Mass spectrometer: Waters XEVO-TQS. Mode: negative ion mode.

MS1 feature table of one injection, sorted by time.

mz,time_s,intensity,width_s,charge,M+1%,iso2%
156.100,165,1.6e6,33,-,-,-
310.682,165,1.5e6,20,-,-,-
155.652,165,1.3e6,12,-,-,-
156.356,165,1.2e6,12,-,-,-
244.728,167,3.2e6,16,-,-,-
254.781,167,2.0e6,39,-,-,-
140.986,167,2.0e6,14,-,-,-
155.524,167,1.5e6,14,-,-,-
244.984,169,2.8e6,22,-,-,-
244.792,169,2.6e6,16,-,-,-
216.680,169,1.7e6,33,-,-,-
341.097,169,1.3e6,24,-,-,-
235.058,171,2.1e6,6,-,-,-
273.735,171,1.7e6,18,-,-,-
173.839,173,1.8e6,73,-,-,-
202.528,173,1.6e6,20,-,-,-
264.002,173,1.4e6,12,-,-,-
208.932,175,2.1e6,31,-,-,-
234.866,175,1.9e6,29,-,-,-
254.845,175,1.8e6,65,-,-,-
512.947,175,1.4e6,16,-,-,-
143.164,175,1.3e6,18,-,-,-
311.258,177,2.2e6,35,-,-,-
282.828,177,2.0e6,33,-,-,-
232.497,179,4.3e6,12,-,-,-
119.212,179,3.5e6,10,-,-,-
255.293,179,2.7e6,35,-,-,-
173.519,179,2.6e6,20,-,-,-
235.122,179,2.5e6,55,-,-,-
273.863,179,2.0e6,39,-,-,-
76.944,179,1.9e6,10,-,-,-
255.037,179,1.9e6,29,-,-,-
311.194,179,1.9e6,43,-,-,-
173.711,179,1.6e6,24,-,-,-
255.742,179,1.0e6,16,-,-,-
118.956,181,3.7e6,18,-,-,-
95.068,181,3.6e6,18,-,-,-
94.684,181,3.5e6,12,-,-,-
219.690,181,3.5e6,8,-,-,-
61.765,181,2.9e6,8,-,-,-
293.457,181,2.4e6,12,-,-,-
255.229,181,2.1e6,14,-,-,-
174.159,181,1.9e6,22,-,-,-
245.368,181,1.9e6,24,-,-,-
208.867,181,1.9e6,37,-,-,-
156.612,181,1.8e6,16,-,-,-
155.844,181,1.7e6,12,-,-,-
216.552,181,1.5e6,20,-,-,-
76.816,181,1.5e6,14,-,-,-
202.912,181,1.4e6,24,-,-,-
140.666,181,1.4e6,14,-,-,-
254.973,181,1.4e6,18,-,-,-
208.739,181,1.4e6,35,-,-,-
183.124,181,1.3e6,12,-,-,-
61.829,181,1.2e6,16,-,-,-
263.810,181,9.7e5,14,-,-,-
117.163,184,3.7e6,22,-,-,-
118.700,184,3.6e6,18,-,-,-
118.764,184,3.4e6,22,-,-,-
195.228,184,2.7e6,39,-,-,-
255.614,184,2.6e6,18,-,-,-
217.000,184,2.6e6,22,-,-,-
163.272,184,2.6e6,16,-,-,-
163.336,184,2.2e6,12,-,-,-
216.808,184,2.2e6,12,-,-,-
216.872,184,2.0e6,22,-,-,-
209.124,184,1.9e6,18,-,-,-
155.459,184,1.9e6,8,-,-,-
274.119,184,1.7e6,22,-,-,-
157.381,184,1.6e6,14,-,-,-
232.369,184,1.6e6,22,-,-,-
273.927,184,1.6e6,27,-,-,-
76.880,184,1.4e6,18,-,-,-
203.360,184,1.4e6,27,-,-,-
264.066,184,1.3e6,18,-,-,-
182.996,184,1.3e6,27,-,-,-
264.194,184,1.2e6,31,-,-,-
141.050,184,1.2e6,24,-,-,-
183.381,184,9.3e5,16,-,-,-
116.587,186,4.3e6,12,-,-,-
155.395,186,3.9e6,14,-,-,-
244.856,186,2.9e6,24,-,-,-
117.227,186,2.8e6,14,-,-,-
95.260,186,2.5e6,16,-,-,-
94.876,186,2.3e6,55,-,-,-
94.620,186,2.3e6,49,-,-,-
195.356,186,2.2e6,41,-,-,-
244.600,186,2.0e6,53,-,-,-
314.780,186,1.9e6,12,-,-,-
273.479,186,1.8e6,69,-,-,-
157.253,186,1.5e6,14,-,-,-
195.996,186,1.3e6,22,-,-,-
335.526,186,1.3e6,8,-,-,-
209.188,186,1.3e6,12,-,-,-
209.252,186,1.1e6,29,-,-,-
142.908,186,1.1e6,14,-,-,-
196.188,186,1.0e6,14,-,-,-
170.829,186,9.5e5,18,-,-,-
61.573,186,9.4e5,14,-,-,-
340.969,186,8.2e5,14,-,-,-
194.651,188,4.7e6,8,-,-,-
233.393,188,3.4e6,22,-,-,-
168.331,188,3.2e6,10,-,-,-
194.459,188,3.1e6,27,-,-,-
94.940,188,2.6e6,20,-,-,-
283.340,188,1.8e6,57,-,-,-
310.426,188,1.8e6,20,-,-,-
170.189,188,1.8e6,53,-,-,-
273.223,188,1.5e6,24,-,-,-
196.828,188,1.4e6,31,-,-,-
195.868,188,1.2e6,24,-,-,-
132.917,188,1.2e6,14,-,-,-
272.454,188,1.2e6,31,-,-,-
172.302,188,1.1e6,12,-,-,-
292.945,190,3.4e6,18,-,-,-
293.073,190,2.9e6,47,-,-,-
183.188,190,2.0e6,10,-,-,-
209.060,190,1.9e6,39,-,-,-
283.020,190,1.6e6,47,-,-,-
286.862,190,1.6e6,16,-,-,-
336.999,190,9.7e5,8,-,-,-
171.085,192,2.1e6,10,-,-,-
273.991,192,1.6e6,12,-,-,-
362.099,192,1.6e6,20,-,-,-
292.369,192,1.4e6,16,-,-,-
156.996,194,2.6e6,73,-,-,-
217.256,194,2.6e6,29,-,-,-
272.647,194,1.4e6,18,-,-,-
219.882,194,1.2e6,14,-,-,-
272.903,194,1.1e6,12,-,-,-
202.976,196,2.4e6,22,-,-,-
218.601,196,1.4e6,12,-,-,-
195.164,198,4.3e6,12,-,-,-
234.610,198,2.0e6,131,-,-,-
194.843,200,3.8e6,12,-,-,-
272.519,200,2.3e6,10,-,-,-
513.011,200,1.5e6,24,-,-,-
272.775,200,1.4e6,29,-,-,-
213.478,202,3.6e6,12,-,-,-
293.009,202,3.4e6,49,-,-,-
117.035,202,3.2e6,18,-,-,-
119.276,202,2.9e6,22,-,-,-
169.804,202,2.4e6,18,-,-,-
234.226,202,2.1e6,14,-,-,-
254.973,202,1.9e6,24,-,-,-
162.504,202,1.7e6,41,-,-,-
61.765,202,1.7e6,12,-,-,-
171.341,202,1.5e6,20,-,-,-
275.144,202,1.5e6,18,-,-,-
316.765,202,1.4e6,20,-,-,-
341.161,202,1.3e6,16,-,-,-
316.637,202,1.0e6,10,-,-,-
119.020,204,4.1e6,20,-,-,-
116.779,204,3.9e6,22,-,-,-
117.163,204,3.8e6,16,-,-,-
116.971,204,3.6e6,16,-,-,-
311.194,204,3.3e6,22,-,-,-
156.868,204,3.0e6,14,-,-,-
273.159,204,2.7e6,12,-,-,-
310.938,204,2.4e6,22,-,-,-
310.682,204,2.2e6,20,-,-,-
119.340,204,2.1e6,16,-,-,-
157.189,204,2.1e6,39,-,-,-
273.095,204,2.0e6,22,-,-,-
174.287,204,2.0e6,65,-,-,-
311.515,204,1.7e6,18,-,-,-
174.223,204,1.7e6,20,-,-,-
58.178,204,1.7e6,29,-,-,-
118.444,204,1.6e6,16,-,-,-
316.957,204,1.6e6,29,-,-,-
311.322,204,1.6e6,51,-,-,-
286.926,204,1.2e6,37,-,-,-
264.258,204,1.1e6,20,-,-,-
173.455,206,4.7e6,10,-,-,-
59.395,206,4.5e6,18,-,-,-
118.764,206,4.4e6,8,-,-,-
119.084,206,4.0e6,16,-,-,-
174.863,206,3.4e6,16,-,-,-
174.735,206,3.1e6,20,-,-,-
293.265,206,2.5e6,29,-,-,-
175.055,206,2.5e6,16,-,-,-
163.336,206,2.3e6,31,-,-,-
273.031,206,2.3e6,20,-,-,-
233.521,206,2.3e6,43,-,-,-
263.618,206,2.2e6,37,-,-,-
116.458,206,2.2e6,29,-,-,-
255.421,206,2.1e6,35,-,-,-
157.317,206,2.0e6,8,-,-,-
175.376,206,2.0e6,14,-,-,-
95.324,206,2.0e6,22,-,-,-
235.250,206,1.9e6,16,-,-,-
283.468,206,1.8e6,35,-,-,-
317.085,206,1.8e6,10,-,-,-
195.740,206,1.7e6,49,-,-,-
235.314,206,1.7e6,16,-,-,-
182.612,206,1.6e6,16,-,-,-
336.807,206,1.6e6,16,-,-,-
76.880,206,1.6e6,31,-,-,-
216.552,206,1.5e6,18,-,-,-
132.661,206,1.4e6,12,-,-,-
317.149,206,1.3e6,33,-,-,-
219.754,206,1.3e6,12,-,-,-
335.462,206,1.2e6,35,-,-,-
76.816,206,1.2e6,14,-,-,-
316.573,206,1.2e6,12,-,-,-
132.725,206,1.2e6,18,-,-,-
361.971,206,1.1e6,12,-,-,-
117.291,208,4.0e6,12,-,-,-
118.572,208,3.7e6,16,-,-,-
118.636,208,3.3e6,14,-,-,-
58.370,208,3.1e6,16,-,-,-
58.306,208,2.6e6,12,-,-,-
168.267,208,2.6e6,16,-,-,-
133.301,208,2.4e6,14,-,-,-
118.508,208,2.4e6,39,-,-,-
169.676,208,2.3e6,53,-,-,-
233.585,208,2.0e6,37,-,-,-
157.381,208,1.8e6,12,-,-,-
194.395,208,1.7e6,61,-,-,-
61.893,208,1.5e6,22,-,-,-
255.549,208,1.4e6,39,-,-,-
340.905,208,1.2e6,18,-,-,-
213.606,208,8.8e5,16,-,-,-
155.395,210,2.8e6,20,-,-,-
173.775,210,2.1e6,29,-,-,-
133.237,210,1.8e6,20,-,-,-
286.990,210,1.8e6,29,-,-,-
61.829,210,1.7e6,16,-,-,-
283.212,210,1.4e6,35,-,-,-
155.972,210,1.4e6,27,-,-,-
133.173,210,1.3e6,43,-,-,-
315.100,210,1.3e6,14,-,-,-
94.492,210,9.5e5,10,-,-,-
281.035,210,9.1e5,12,-,-,-
245.176,212,4.2e6,16,-,-,-
169.612,212,2.5e6,10,-,-,-
155.459,212,2.2e6,20,-,-,-
234.802,212,2.2e6,27,-,-,-
283.532,212,2.0e6,10,-,-,-
292.433,212,1.9e6,77,-,-,-
283.596,212,1.6e6,16,-,-,-
234.482,212,1.4e6,45,-,-,-
196.124,212,1.4e6,37,-,-,-
322.912,212,1.3e6,43,-,-,-
212.454,214,3.8e6,10,-,-,-
255.678,214,1.2e6,27,-,-,-
273.799,216,1.5e6,31,-,-,-
274.183,216,1.4e6,22,-,-,-
203.232,216,1.1e6,14,-,-,-
202.784,216,9.9e5,14,-,-,-
283.148,218,1.8e6,80,-,-,-
189.080,218,1.4e6,18,-,-,-
292.817,220,2.7e6,55,-,-,-
244.920,220,2.7e6,39,-,-,-
311.258,220,2.6e6,16,-,-,-
169.996,222,2.2e6,45,-,-,-
254.845,222,1.9e6,47,-,-,-
233.906,222,1.9e6,33,-,-,-
155.459,224,4.1e6,8,-,-,-
157.125,224,3.0e6,10,-,-,-
334.886,224,3.0e6,8,-,-,-
245.368,224,2.6e6,22,-,-,-
163.272,224,2.5e6,14,-,-,-
311.130,224,2.3e6,22,-,-,-
335.398,224,2.1e6,27,-,-,-
170.893,224,1.5e6,18,-,-,-
361.907,224,1.5e6,8,-,-,-
61.765,224,1.4e6,16,-,-,-
219.690,224,1.3e6,18,-,-,-
512.883,224,1.2e6,20,-,-,-
282.892,224,1.2e6,10,-,-,-
96.797,224,1.1e6,24,-,-,-
95.196,226,3.8e6,12,-,-,-
310.874,226,3.4e6,10,-,-,-
155.395,226,3.3e6,12,-,-,-
245.112,226,3.1e6,39,-,-,-
162.952,226,2.9e6,16,-,-,-
95.260,226,2.5e6,14,-,-,-
173.647,226,2.4e6,16,-,-,-
335.270,226,2.2e6,37,-,-,-
255.101,226,2.2e6,57,-,-,-
244.664,226,2.1e6,31,-,-,-
173.839,226,2.1e6,18,-,-,-
173.711,226,2.1e6,14,-,-,-
169.868,226,2.0e6,24,-,-,-
273.735,226,1.9e6,18,-,-,-
212.390,226,1.9e6,24,-,-,-
203.104,226,1.8e6,45,-,-,-
170.317,226,1.8e6,41,-,-,-
293.393,226,1.6e6,82,-,-,-
255.485,226,1.6e6,43,-,-,-
272.711,226,1.6e6,22,-,-,-
62.149,226,1.5e6,12,-,-,-
170.253,226,1.5e6,37,-,-,-
95.388,226,1.5e6,10,-,-,-
155.524,226,1.4e6,8,-,-,-
118.060,226,1.4e6,20,-,-,-
316.701,226,1.4e6,16,-,-,-
273.927,226,1.3e6,33,-,-,-
163.400,226,1.3e6,18,-,-,-
263.874,226,1.2e6,16,-,-,-
334.630,226,1.1e6,22,-,-,-
119.084,228,4.2e6,10,-,-,-
119.212,228,3.7e6,10,-,-,-
156.740,228,2.4e6,14,-,-,-
173.583,228,2.4e6,16,-,-,-
311.066,228,2.3e6,65,-,-,-
162.568,228,2.2e6,16,-,-,-
174.095,228,2.1e6,14,-,-,-
187.031,228,2.1e6,14,-,-,-
187.159,228,2.0e6,18,-,-,-
513.587,228,2.0e6,14,-,-,-
187.351,228,1.9e6,14,-,-,-
255.293,228,1.8e6,80,-,-,-
155.844,228,1.8e6,37,-,-,-
168.203,228,1.8e6,8,-,-,-
117.355,228,1.8e6,10,-,-,-
209.316,228,1.7e6,29,-,-,-
186.967,228,1.7e6,14,-,-,-
273.991,228,1.6e6,33,-,-,-
311.386,228,1.5e6,75,-,-,-
187.095,228,1.4e6,12,-,-,-
186.839,228,1.3e6,22,-,-,-
220.010,228,1.1e6,22,-,-,-
173.519,230,3.1e6,22,-,-,-
245.048,230,2.9e6,31,-,-,-
157.253,230,2.8e6,10,-,-,-
293.329,230,2.6e6,31,-,-,-
156.932,230,2.2e6,37,-,-,-
156.804,230,2.2e6,18,-,-,-
273.095,230,2.1e6,10,-,-,-
61.829,230,2.1e6,18,-,-,-
273.351,230,1.7e6,22,-,-,-
171.277,230,1.6e6,14,-,-,-
234.546,230,1.6e6,47,-,-,-
273.415,230,1.4e6,20,-,-,-
322.784,230,1.3e6,24,-,-,-
293.585,230,1.3e6,14,-,-,-
61.957,230,1.3e6,39,-,-,-
117.099,232,4.2e6,14,-,-,-
118.956,232,3.3e6,20,-,-,-
168.267,232,3.3e6,14,-,-,-
254.909,232,2.0e6,24,-,-,-
235.314,232,2.0e6,16,-,-,-
272.839,232,1.9e6,57,-,-,-
274.376,232,1.8e6,16,-,-,-
217.192,232,1.7e6,14,-,-,-
234.034,232,1.5e6,14,-,-,-
189.144,232,1.5e6,29,-,-,-
235.378,232,1.4e6,27,-,-,-
175.312,232,1.4e6,14,-,-,-
274.055,232,1.4e6,39,-,-,-
189.016,232,1.4e6,16,-,-,-
195.099,235,4.3e6,14,-,-,-
311.002,235,3.6e6,22,-,-,-
263.554,235,3.2e6,20,-,-,-
174.415,235,1.5e6,47,-,-,-
255.357,235,1.5e6,24,-,-,-
94.556,237,1.7e6,20,-,-,-
77.008,237,1.3e6,27,-,-,-
361.779,237,1.2e6,12,-,-,-
217.064,239,2.9e6,16,-,-,-
362.227,239,1.4e6,10,-,-,-
217.000,239,1.2e6,29,-,-,-
335.334,241,1.9e6,39,-,-,-
513.011,241,1.5e6,16,-,-,-
273.607,243,2.1e6,20,-,-,-
170.060,243,1.9e6,35,-,-,-
157.125,245,1.5e6,33,-,-,-
282.828,245,1.5e6,18,-,-,-
263.426,247,4.5e6,10,-,-,-
263.234,247,4.4e6,41,-,-,-
335.078,247,4.0e6,18,-,-,-
194.715,247,3.5e6,29,-,-,-
95.132,247,2.8e6,16,-,-,-
310.554,247,2.5e6,8,-,-,-
281.163,247,1.1e6,22,-,-,-
58.370,249,4.1e6,8,-,-,-
233.457,249,4.0e6,16,-,-,-
116.523,249,3.8e6,29,-,-,-
118.828,249,3.5e6,20,-,-,-
168.267,249,3.0e6,14,-,-,-
262.593,249,3.0e6,77,-,-,-
234.866,249,2.8e6,35,-,-,-
156.868,249,2.6e6,20,-,-,-
213.542,249,2.4e6,12,-,-,-
95.324,249,2.3e6,14,-,-,-
195.932,249,1.9e6,41,-,-,-
61.765,249,1.7e6,10,-,-,-
233.585,249,1.6e6,20,-,-,-
316.829,249,1.6e6,29,-,-,-
76.623,249,1.6e6,14,-,-,-
317.085,249,1.6e6,14,-,-,-
263.618,249,1.5e6,16,-,-,-
118.188,249,1.4e6,18,-,-,-
195.356,249,1.4e6,16,-,-,-
208.675,249,1.2e6,24,-,-,-
170.381,249,1.2e6,16,-,-,-
116.715,251,4.6e6,31,-,-,-
118.956,251,4.4e6,18,-,-,-
